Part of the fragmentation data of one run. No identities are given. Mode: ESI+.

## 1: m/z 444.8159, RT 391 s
#mz Abundance
100.1107 17
104.0516 18
129.1015 26
142.0856 25
147.1119 26
202.1911 20
213.1593 25
220.1678 20
276.7099 27
283.7176 19
326.2434 89
333.2516 19
340.2591 53
340.7610 25
396.8013 23
397.3030 28
435.8138 17
444.8196 100

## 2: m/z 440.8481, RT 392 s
#mz Abundance
100.1109 32
129.1017 33
142.0857 37
202.1918 32
220.1678 37
227.1751 27
276.7101 55
277.2116 23
283.7175 34
326.2439 61
333.2509 54
333.7537 21
340.2591 100
340.7610 24
396.8016 74
397.3037 34
437.8117 42
438.3130 38

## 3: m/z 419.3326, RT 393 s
#mz Abundance
100.1108 100
101.1142 7
112.0857 10
114.0906 6
128.1060 31
142.0855 9
156.1013 49
185.1647 10
199.1802 6
213.1595 9
224.1644 7
227.1750 9
297.7333 7
340.2593 28
354.2751 14
361.2830 8
371.3130 8
419.3356 9

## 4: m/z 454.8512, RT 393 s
#mz Abundance
100.1108 31
112.0859 29
114.0902 43
142.0854 100
185.1652 22
213.1599 39
220.1676 23
225.1708 19
227.1760 25
255.1707 21
276.7098 35
326.2438 99
327.2464 20
333.2520 24
340.2592 80
396.8011 38
397.3030 18
439.3282 18

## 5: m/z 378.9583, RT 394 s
#mz Abundance
97.1002 7
104.0518 8
129.1013 22
257.1963 10
294.8918 11
343.7584 7
352.7637 8
361.2769 11
370.2822 50
370.7845 19
371.2880 10
372.9597 10
373.2652 10
373.2907 9
374.2850 7
374.9574 9
376.2834 10
378.9613 100

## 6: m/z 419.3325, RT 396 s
#mz Abundance
100.1108 100
101.1144 7
114.0903 14
128.1064 27
142.0854 21
156.1012 36
185.1646 7
199.1805 8
213.1603 7
227.1758 13
241.1904 7
340.2590 26
341.2630 6
354.2749 18
389.8427 8
411.8556 25
412.3575 12
419.3364 9

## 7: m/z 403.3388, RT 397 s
#mz Abundance
100.1110 100
114.0896 11
129.1018 26
142.0855 19
156.1005 14
196.1342 11
210.1491 13
216.2062 29
234.1837 24
241.1915 14
283.7167 16
297.7328 49
298.2349 22
326.2431 11
340.2591 31
354.2743 24
361.2837 28
361.7871 12

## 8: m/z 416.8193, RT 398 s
#mz Abundance
100.1110 100
114.0904 23
128.1060 53
142.0857 32
149.0228 10
156.1013 67
185.1652 11
199.1803 21
213.1594 10
227.1757 23
269.1862 9
340.2597 51
341.2623 10
354.2755 21
368.2896 10
371.3123 11
410.8471 10
411.8539 17

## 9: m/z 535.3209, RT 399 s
#mz Abundance
102.0663 45
124.0791 35
133.0851 100
142.0853 10
146.0923 13
155.0981 36
166.0892 11
177.1116 48
199.1251 17
221.1377 33
243.1492 20
281.0985 57
428.8350 26
429.3317 13
434.8308 21
435.8413 68
436.3447 44
436.8453 21

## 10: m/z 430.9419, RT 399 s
#mz Abundance
102.0664 17
124.0797 12
129.1018 22
133.0852 24
146.0927 5
147.1121 10
155.0984 7
177.1123 10
243.1818 9
257.1969 6
275.2076 15
312.2892 10
414.2966 7
419.8276 12
420.3291 6
426.8355 21
428.8335 100
429.3355 65

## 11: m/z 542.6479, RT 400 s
#mz Abundance
102.0661 24
124.0800 18
133.0857 47
166.0891 26
177.1115 41
188.1027 23
221.1370 20
265.1623 20
281.1001 100
326.2466 19
340.2599 30
419.3373 52
419.8367 38
428.8329 73
429.3342 39
435.8408 89
436.3413 45
521.8154 21

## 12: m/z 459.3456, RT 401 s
#mz Abundance
100.1108 74
112.0859 27
114.0903 37
142.0856 91
156.1014 28
185.1647 22
213.1598 33
225.1706 19
227.1755 34
269.1862 15
283.7175 26
326.2436 76
340.2595 100
341.2627 16
347.2675 32
354.2751 29
403.8094 43
404.3109 19

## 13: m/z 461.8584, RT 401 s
#mz Abundance
100.1109 76
112.0860 26
114.0904 36
142.0855 90
156.1015 27
185.1647 25
213.1599 36
225.1707 17
227.1754 34
269.1863 16
283.7176 28
326.2437 76
340.2596 100
341.2623 16
347.2675 25
354.2751 27
403.8096 35
404.3113 16

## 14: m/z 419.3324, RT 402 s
#mz Abundance
100.1109 94
114.0904 35
128.1062 66
129.1022 17
142.0860 52
147.1122 28
156.1012 100
185.1646 22
199.1805 22
213.1594 29
227.1754 26
242.2111 17
326.2439 38
340.2595 56
354.2748 22
410.8488 28
416.3121 29
419.3363 24

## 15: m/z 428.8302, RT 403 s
#mz Abundance
100.1110 24
129.1015 55
243.1817 8
257.1979 8
275.2072 12
312.2904 10
334.8989 12
335.2346 8
381.2557 7
404.2938 22
404.9612 15
410.2973 100
410.9661 48
411.2992 14
419.8276 13
424.9584 10
425.2963 18
428.8337 65

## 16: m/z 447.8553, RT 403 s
#mz Abundance
100.1106 23
102.0662 8
114.0905 46
124.0796 9
133.0851 16
142.0856 82
213.1596 100
214.1634 12
216.2068 12
227.1753 18
283.7172 28
284.2187 9
326.2436 25
340.2598 49
340.7611 14
347.2671 12
403.8095 25
404.3110 12

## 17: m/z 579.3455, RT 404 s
#mz Abundance
102.0660 24
117.0896 11
124.0794 43
133.0851 100
144.0763 6
146.0934 25
155.0983 38
166.0888 6
177.1120 70
199.1263 22
212.1327 6
221.1387 38
243.1505 21
265.1639 21
326.2436 28
327.2461 6
340.2592 18
459.3512 6

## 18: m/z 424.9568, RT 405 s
#mz Abundance
100.1108 12
128.1052 2
129.1014 7
156.1017 3
312.2881 3
334.8996 4
335.2332 3
354.2747 6
404.2934 17
404.9613 6
406.2939 8
410.2971 100
410.9661 29
411.3007 7
418.8632 4
419.3666 2
420.9552 4
424.9601 42

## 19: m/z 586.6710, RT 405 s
#mz Abundance
102.0664 22
103.0381 18
117.0906 18
123.0590 21
124.0800 38
133.0856 100
144.0752 16
146.0922 16
155.0982 18
166.0907 42
177.1128 54
199.1244 19
221.1376 32
254.1430 24
326.2437 47
340.2588 92
341.2632 27
453.3447 36

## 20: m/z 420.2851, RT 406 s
#mz Abundance
100.1108 7
129.1017 6
149.0223 7
156.1016 6
227.1746 5
312.2896 6
330.2265 5
340.2596 12
399.9547 23
400.2886 10
404.2938 10
405.9601 100
406.2946 43
410.2972 52
410.8492 7
411.8553 23
412.3564 15
420.2884 64

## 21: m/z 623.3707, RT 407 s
#mz Abundance
102.0663 33
117.0899 7
124.0799 35
133.0854 100
134.0885 6
144.0759 8
146.0929 23
155.0986 42
166.0899 8
168.1067 11
177.1124 79
188.1035 9
199.1255 30
221.1385 41
243.1514 23
265.1649 20
287.1783 7
309.1906 8

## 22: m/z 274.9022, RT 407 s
#mz Abundance
95.0840 49
104.0529 16
109.0631 30
109.1003 30
121.0980 18
123.1162 24
126.0927 15
129.1015 100
130.0851 27
135.1165 14
147.1127 28
182.1521 13
183.1126 16
194.9899 34
197.1297 62
257.1975 30
272.1299 14
274.9055 14

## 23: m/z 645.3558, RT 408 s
#mz Abundance
102.0666 16
124.0796 26
133.0853 92
144.0760 37
146.0931 11
155.0987 16
166.0900 41
177.1119 56
188.1034 34
199.1250 16
210.1167 24
221.1391 22
232.1290 21
243.1513 11
254.1436 17
265.1651 11
643.7083 13
645.3607 100

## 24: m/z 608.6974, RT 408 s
#mz Abundance
102.0665 38
124.0797 39
133.0852 100
146.0930 22
155.0991 36
166.0891 14
168.1074 11
177.1119 91
188.1028 13
199.1252 34
221.1384 34
232.1297 10
243.1528 27
265.1641 11
326.2455 21
354.2735 11
439.3266 22
606.3418 12

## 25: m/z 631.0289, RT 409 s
#mz Abundance
102.0657 16
124.0799 31
133.0855 100
144.0764 26
146.0939 18
155.0984 29
166.0902 44
177.1126 53
188.1022 31
199.1245 29
210.1165 27
221.1377 37
232.1291 20
254.1423 20
265.1652 16
607.9343 20
608.4371 20
631.0206 30

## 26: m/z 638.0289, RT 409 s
#mz Abundance
102.0663 31
117.0903 8
124.0798 28
131.0693 6
133.0853 100
144.0769 6
146.0935 20
155.0985 32
168.1069 9
177.1120 70
190.1188 7
199.1252 30
221.1382 41
243.1515 24
265.1648 20
287.1777 6
574.2650 26
575.2662 8

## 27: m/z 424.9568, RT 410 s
#mz Abundance
100.1108 100
128.1062 16
129.1018 10
156.1015 38
185.1640 10
199.1804 13
213.1591 13
227.1746 12
283.2022 9
313.2596 12
320.2673 12
340.2592 50
341.2615 14
354.2743 33
368.2902 14
385.3282 13
410.2962 25
422.2634 12

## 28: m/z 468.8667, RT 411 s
#mz Abundance
100.1108 100
112.0859 21
114.0904 25
128.1061 19
142.0856 58
156.1016 39
185.1652 18
213.1598 25
227.1757 29
269.1862 14
283.7176 16
290.7262 15
326.2436 49
340.2592 83
341.2622 16
347.2678 21
354.2755 48
410.8172 29

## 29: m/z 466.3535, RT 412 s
#mz Abundance
100.1109 100
112.0858 21
114.0904 25
128.1064 19
142.0857 62
156.1015 41
185.1647 18
213.1598 27
227.1755 33
269.1861 17
283.7179 16
290.7255 16
326.2438 44
340.2594 78
341.2630 15
347.2675 24
354.2751 46
410.8174 31

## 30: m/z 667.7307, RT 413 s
#mz Abundance
102.0663 33
117.0903 10
124.0797 23
133.0854 100
134.0888 6
146.0934 21
155.0978 41
166.0902 12
168.1075 10
177.1121 75
190.1193 6
199.1251 31
221.1385 42
243.1516 29
265.1638 17
287.1771 6
309.1911 7
353.2169 7

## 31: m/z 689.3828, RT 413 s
#mz Abundance
133.0853 15
144.0762 7
155.0992 3
166.0896 8
177.1117 9
188.1031 6
210.1160 4
213.1585 3
221.1380 6
254.1425 5
326.2435 100
327.2473 17
328.2488 3
439.3276 50
440.3303 12
552.4117 16
553.4145 5
689.3873 11

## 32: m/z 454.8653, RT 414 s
#mz Abundance
100.1107 87
142.0859 26
156.1012 20
210.1483 16
216.2063 39
227.1758 42
283.7181 33
284.2197 17
290.7256 51
291.2274 15
326.2437 15
340.2594 51
347.2673 100
347.7674 42
354.2755 51
410.8170 80
411.3198 37
453.3448 18

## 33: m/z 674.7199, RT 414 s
#mz Abundance
102.0659 22
117.0899 21
124.0798 33
133.0857 100
144.0763 27
145.0714 16
155.0979 32
166.0889 22
177.1116 87
188.1032 30
221.1391 40
232.1298 26
254.1453 15
276.1541 15
331.1922 15
448.8499 30
449.3506 22
674.7108 26

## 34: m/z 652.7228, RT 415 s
#mz Abundance
102.0657 35
124.0803 24
133.0854 100
146.0917 22
155.0985 22
160.0417 23
166.0898 18
168.1074 17
177.1119 70
188.1044 16
199.1252 22
221.1398 28
254.1426 16
448.8464 25
449.3492 24
627.9490 39
628.4528 34
628.9495 14

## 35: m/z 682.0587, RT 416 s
#mz Abundance
102.0660 23
117.0895 10
124.0806 19
133.0851 100
144.0760 11
146.0925 18
155.0986 33
166.0913 9
168.1064 15
177.1123 66
199.1237 25
221.1397 46
233.1248 9
243.1507 17
265.1631 16
353.2174 9
397.2402 11
448.8504 15

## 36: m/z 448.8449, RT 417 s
#mz Abundance
100.1111 6
102.0655 10
104.0521 5
124.0800 9
129.1023 17
133.0848 16
147.1113 6
155.0695 15
156.1013 7
173.0806 8
177.1119 6
257.1975 9
432.2762 5
434.3028 4
439.8439 13
440.3438 7
447.2913 5
448.8499 100

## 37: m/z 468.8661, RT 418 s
#mz Abundance
100.1109 100
112.0856 13
114.0905 34
128.1058 17
142.0859 68
156.1019 29
185.1649 29
213.1605 34
227.1760 29
326.2434 58
327.2485 13
340.2589 84
341.2635 16
347.2686 20
354.2759 36
362.7936 12
410.8180 16
468.8679 12

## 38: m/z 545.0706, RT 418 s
#mz Abundance
102.0663 45
124.0796 47
131.0694 7
133.0852 100
144.0762 7
146.0931 35
155.0986 42
166.0900 8
168.1069 14
177.1119 67
190.1199 7
199.1251 27
221.1381 32
243.1513 17
265.1641 14
309.1903 6
425.3119 6
541.3123 6

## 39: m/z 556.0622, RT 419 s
#mz Abundance
102.0662 44
124.0797 42
131.0695 6
133.0851 100
144.0764 10
146.0932 33
155.0984 39
166.0899 9
168.1069 14
177.1122 61
188.1030 7
190.1200 7
199.1254 23
221.1384 32
232.1296 6
243.1511 14
265.1651 15
441.8408 9

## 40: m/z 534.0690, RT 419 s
#mz Abundance
102.0664 44
124.0797 52
133.0851 94
144.0762 8
146.0930 36
155.0984 36
160.0433 8
166.0907 7
168.1069 15
177.1120 66
190.1204 10
199.1246 28
221.1386 31
243.1504 12
265.1653 12
298.2121 100
299.2162 17
411.2961 25

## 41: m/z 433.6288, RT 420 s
#mz Abundance
100.1114 4
102.0668 7
120.0803 9
124.0801 7
129.1021 8
133.0858 8
235.1074 19
263.1032 7
370.3387 5
412.9664 13
413.2965 12
414.9641 10
415.3001 5
418.9699 100
419.3033 95
419.9728 9
426.9557 4
431.2625 9

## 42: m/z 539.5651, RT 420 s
#mz Abundance
102.0663 48
124.0797 51
133.0850 100
144.0756 10
146.0931 31
147.1121 15
155.0985 33
160.0428 10
166.0905 12
168.1067 17
177.1118 59
188.1035 15
199.1253 17
221.1379 24
243.1523 17
394.2038 10
408.6804 9
476.3123 22

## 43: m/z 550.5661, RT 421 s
#mz Abundance
102.0660 35
124.0797 41
133.0851 100
144.0767 16
146.0931 32
155.0984 25
160.0422 8
166.0899 14
168.1071 18
177.1125 57
188.1033 11
190.1200 8
199.1246 27
210.1165 8
221.1378 32
243.1502 7
265.1643 13
415.6751 10

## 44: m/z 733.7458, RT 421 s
#mz Abundance
124.0803 28
133.0858 100
144.0762 49
146.0928 20
166.0917 33
177.1121 93
188.1031 29
199.1257 28
210.1163 39
221.1390 55
232.1319 20
254.1431 22
276.1556 20
299.7325 47
413.1824 23
512.2470 71
530.2609 51
733.7488 37

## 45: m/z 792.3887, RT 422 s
#mz Abundance
130.0641 26
144.0661 8
159.0915 32
253.0974 8
263.1424 7
270.1235 16
296.1240 22
312.1341 21
330.1448 12
413.1815 100
414.1850 26
431.1921 34
432.1952 9
512.2496 84
513.2521 25
530.2600 29
531.2629 9
643.3439 8

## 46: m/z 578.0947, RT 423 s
#mz Abundance
102.0662 38
117.0902 7
124.0797 49
131.0697 6
133.0852 100
144.0761 7
146.0930 34
155.0984 36
166.0899 8
168.1072 15
177.1122 64
188.1029 5
190.1203 8
199.1249 26
221.1384 36
243.1511 18
265.1648 15
309.1904 7

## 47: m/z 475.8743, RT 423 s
#mz Abundance
100.1107 100
102.0660 36
124.0796 28
128.1063 22
133.0851 46
142.0856 35
146.0929 16
156.1015 40
177.1118 19
185.1646 14
213.1596 14
227.1753 19
290.7258 14
326.2439 14
340.2595 66
341.2626 15
354.2751 49
417.8257 14

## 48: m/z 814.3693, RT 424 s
#mz Abundance
124.0804 7
133.0855 32
144.0761 15
166.0898 14
177.1123 10
188.1031 12
210.1162 7
221.1373 4
232.1289 8
254.1443 6
418.1917 5
512.2499 6
639.3121 5
683.3371 9
684.3365 6
812.1122 6
812.4462 6
814.3740 100

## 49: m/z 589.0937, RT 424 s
#mz Abundance
102.0664 41
117.0900 7
124.0797 44
131.0696 7
133.0851 100
144.0763 8
146.0927 32
155.0982 38
166.0899 8
168.1069 16
177.1120 68
188.1032 9
190.1203 8
199.1253 25
221.1380 30
243.1516 16
265.1643 16
309.1913 7

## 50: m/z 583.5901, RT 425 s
#mz Abundance
102.0661 45
124.0795 45
133.0852 100
144.0756 13
146.0930 30
155.0981 33
166.0901 13
168.1065 16
177.1121 60
188.1033 16
190.1198 9
199.1253 25
210.1159 9
221.1381 30
232.1292 9
243.1511 17
265.1641 14
309.1903 8

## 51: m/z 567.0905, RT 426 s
#mz Abundance
102.0664 57
124.0800 56
133.0850 100
144.0761 10
146.0940 34
155.0980 32
166.0906 25
168.1076 36
177.1126 77
188.1048 14
190.1211 10
199.1248 26
221.1377 28
232.1285 10
265.1644 16
563.2631 17
563.3179 11
564.2697 10

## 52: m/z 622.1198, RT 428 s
#mz Abundance
102.0662 36
117.0900 8
124.0798 46
133.0852 100
144.0761 12
146.0933 33
155.0986 36
166.0898 12
168.1069 18
177.1121 69
188.1028 9
190.1202 11
199.1250 25
210.1161 8
221.1388 33
232.1294 8
243.1513 19
265.1646 19

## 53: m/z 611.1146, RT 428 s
#mz Abundance
102.0665 35
117.0900 11
124.0797 50
133.0854 100
134.0891 6
144.0762 8
146.0930 35
155.0984 38
166.0896 12
168.1071 17
177.1124 66
188.1031 8
190.1203 11
199.1259 24
221.1385 41
243.1514 20
265.1650 16
309.1912 7

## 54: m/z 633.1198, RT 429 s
#mz Abundance
102.0664 34
117.0899 8
124.0798 38
131.0697 8
133.0852 100
144.0762 12
146.0930 28
155.0986 35
166.0898 13
168.1070 19
177.1123 66
188.1028 11
190.1198 9
199.1251 27
221.1386 33
243.1512 18
265.1648 15
309.1906 8

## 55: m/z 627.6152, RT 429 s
#mz Abundance
102.0664 35
117.0902 11
124.0802 40
133.0853 100
144.0761 22
146.0934 32
155.0984 24
166.0898 21
168.1070 17
177.1120 60
188.1035 18
199.1253 20
210.1160 9
221.1381 34
232.1289 10
243.1508 15
265.1650 12
309.1910 8

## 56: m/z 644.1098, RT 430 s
#mz Abundance
102.0662 35
117.0903 10
124.0797 43
133.0853 100
144.0762 16
146.0932 32
155.0984 35
166.0903 15
168.1070 16
177.1122 66
188.1028 13
199.1248 27
210.1161 9
221.1380 39
232.1291 9
243.1515 18
265.1640 16
644.1116 9

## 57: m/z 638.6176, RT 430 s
#mz Abundance
102.0664 32
124.0798 39
131.0701 9
133.0852 100
144.0760 25
146.0932 31
155.0985 25
166.0899 22
168.1066 19
177.1121 59
188.1034 18
190.1199 11
199.1250 20
210.1160 16
221.1384 33
232.1293 11
243.1506 17
265.1642 18

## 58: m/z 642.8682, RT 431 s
#mz Abundance
102.0663 34
117.0899 9
124.0799 37
131.0691 8
133.0853 100
144.0760 8
146.0930 28
155.0985 31
166.0899 10
168.1072 15
177.1122 67
188.1033 7
190.1200 9
199.1251 23
221.1382 40
243.1517 18
265.1651 16
309.1905 9

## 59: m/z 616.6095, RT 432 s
#mz Abundance
102.0662 38
117.0897 16
124.0800 51
133.0849 100
144.0768 23
146.0931 40
155.0990 45
166.0895 16
168.1065 13
177.1116 69
190.1212 11
199.1251 15
210.1163 13
221.1389 40
243.1505 23
265.1639 16
309.1899 12
320.1268 27

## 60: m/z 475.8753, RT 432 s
#mz Abundance
100.1109 100
102.0661 29
124.0794 22
129.1015 13
130.0857 18
133.0849 35
142.0859 14
147.1122 53
156.1023 16
177.1122 16
196.1691 32
199.1783 18
227.1767 20
340.2590 32
354.2748 62
355.2772 16
371.7947 17
474.2999 79

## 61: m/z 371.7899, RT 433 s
#mz Abundance
97.1001 6
129.1012 37
130.0855 12
147.1120 11
195.1490 9
212.1752 9
250.1831 7
257.1970 8
258.1797 7
268.1658 6
275.2072 20
294.2795 7
312.2890 14
354.2744 15
363.2810 61
363.7823 29
364.2843 7
371.7935 100

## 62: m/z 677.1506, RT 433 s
#mz Abundance
102.0663 30
117.0901 12
124.0798 37
131.0698 9
133.0853 100
144.0765 13
146.0931 32
155.0984 26
166.0901 16
168.1069 15
177.1122 73
188.1034 14
199.1251 26
210.1162 10
221.1383 38
243.1516 17
265.1644 16
371.7938 9

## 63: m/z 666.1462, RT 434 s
#mz Abundance
102.0658 31
117.0898 10
124.0798 48
133.0851 100
144.0762 13
146.0933 33
155.0988 39
166.0900 16
168.1064 18
177.1120 66
190.1202 10
199.1250 28
210.1161 9
221.1383 35
243.1512 15
265.1641 16
309.1902 10
326.2439 8

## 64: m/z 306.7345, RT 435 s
#mz Abundance
95.0844 31
101.1060 15
109.1002 17
119.0846 12
129.1016 100
130.0856 19
130.1059 9
133.0990 10
146.1155 9
147.1128 32
195.1513 12
257.1971 10
258.1824 9
275.2077 54
276.2087 9
297.7335 19
298.2345 9
306.7379 35

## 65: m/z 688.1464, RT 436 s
#mz Abundance
102.0664 34
117.0900 11
124.0796 45
133.0851 100
146.0929 27
155.0988 33
168.1066 26
177.1123 78
190.1195 11
199.1246 27
210.1141 10
221.1389 35
232.1297 10
243.1515 22
265.1632 21
326.2440 40
371.7948 20
439.3280 11

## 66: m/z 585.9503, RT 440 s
#mz Abundance
102.0663 45
117.0901 9
124.0797 50
131.0689 8
133.0851 100
144.0762 9
146.0929 38
155.0984 36
166.0900 11
168.1068 19
177.1119 64
188.1030 9
190.1208 12
199.1253 27
221.1379 29
243.1506 12
265.1648 17
582.3979 15

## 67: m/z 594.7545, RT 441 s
#mz Abundance
102.0664 52
117.0906 10
124.0798 57
131.0698 7
133.0854 100
144.0761 14
146.0932 37
155.0988 32
166.0900 18
168.1068 21
177.1120 64
188.1033 12
190.1193 12
199.1250 25
212.1333 7
221.1388 32
243.1524 15
265.1662 17

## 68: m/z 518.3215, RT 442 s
#mz Abundance
98.0592 12
102.0661 93
114.0899 10
124.0798 64
129.1018 27
130.0857 17
133.0853 100
142.0868 13
144.0756 11
146.0932 20
147.1123 34
155.0986 20
177.1128 36
190.0529 11
280.2273 18
326.2434 11
454.3268 19
518.3253 49

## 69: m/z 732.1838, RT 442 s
#mz Abundance
102.0660 22
117.0906 14
124.0803 28
131.0685 12
133.0847 100
144.0768 14
146.0927 31
155.0970 16
166.0896 13
168.1071 20
177.1121 48
188.1029 21
199.1251 17
210.1156 13
221.1391 31
243.1504 16
265.1649 15
326.2444 18

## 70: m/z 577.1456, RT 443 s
#mz Abundance
102.0661 45
117.0889 8
124.0797 49
133.0852 100
144.0759 13
146.0929 33
155.0986 29
166.0903 11
168.1067 12
177.1121 70
188.1024 8
190.1213 7
199.1244 28
210.1153 8
221.1385 36
243.1505 18
265.1647 17
340.2592 16

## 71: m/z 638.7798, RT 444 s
#mz Abundance
102.0661 43
117.0899 9
124.0797 52
133.0852 100
144.0762 14
146.0930 37
155.0984 32
166.0900 15
168.1069 19
177.1122 64
188.1029 13
190.1198 10
199.1255 25
210.1171 9
221.1385 38
232.1293 9
243.1514 16
265.1646 17

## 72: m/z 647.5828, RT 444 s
#mz Abundance
102.0663 38
117.0903 9
124.0798 48
131.0697 8
133.0851 100
144.0763 14
146.0933 37
155.0987 32
166.0900 16
168.1071 16
177.1122 63
188.1034 13
190.1202 12
199.1250 22
210.1159 8
221.1384 31
243.1508 15
265.1646 16

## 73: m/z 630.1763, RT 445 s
#mz Abundance
102.0664 38
117.0902 12
124.0798 43
133.0853 100
144.0763 16
146.0938 32
155.0984 32
166.0903 14
168.1066 19
177.1121 68
188.1034 17
190.1196 11
199.1252 26
210.1158 11
221.1384 35
243.1514 17
254.1422 9
265.1647 16

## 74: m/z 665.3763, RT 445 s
#mz Abundance
102.0664 55
117.0901 7
124.0798 52
131.0695 7
133.0854 100
134.0882 7
144.0764 22
146.0930 28
155.0984 14
166.0901 15
168.1069 10
177.1122 41
188.1032 13
190.1198 5
210.1163 10
221.1388 10
232.1293 7
254.1412 5

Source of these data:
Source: Photorhabdus or Xenorhabdus
Acquired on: impact
Study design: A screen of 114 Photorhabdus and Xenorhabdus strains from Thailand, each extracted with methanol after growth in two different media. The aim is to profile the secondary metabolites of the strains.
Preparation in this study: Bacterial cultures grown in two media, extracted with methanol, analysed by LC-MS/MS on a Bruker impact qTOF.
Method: Bruker impact qTOF LC-MS/MS
Extract: methanol
Material: bacterial culture extract
Title: PhotoXeno Thai screen
Repository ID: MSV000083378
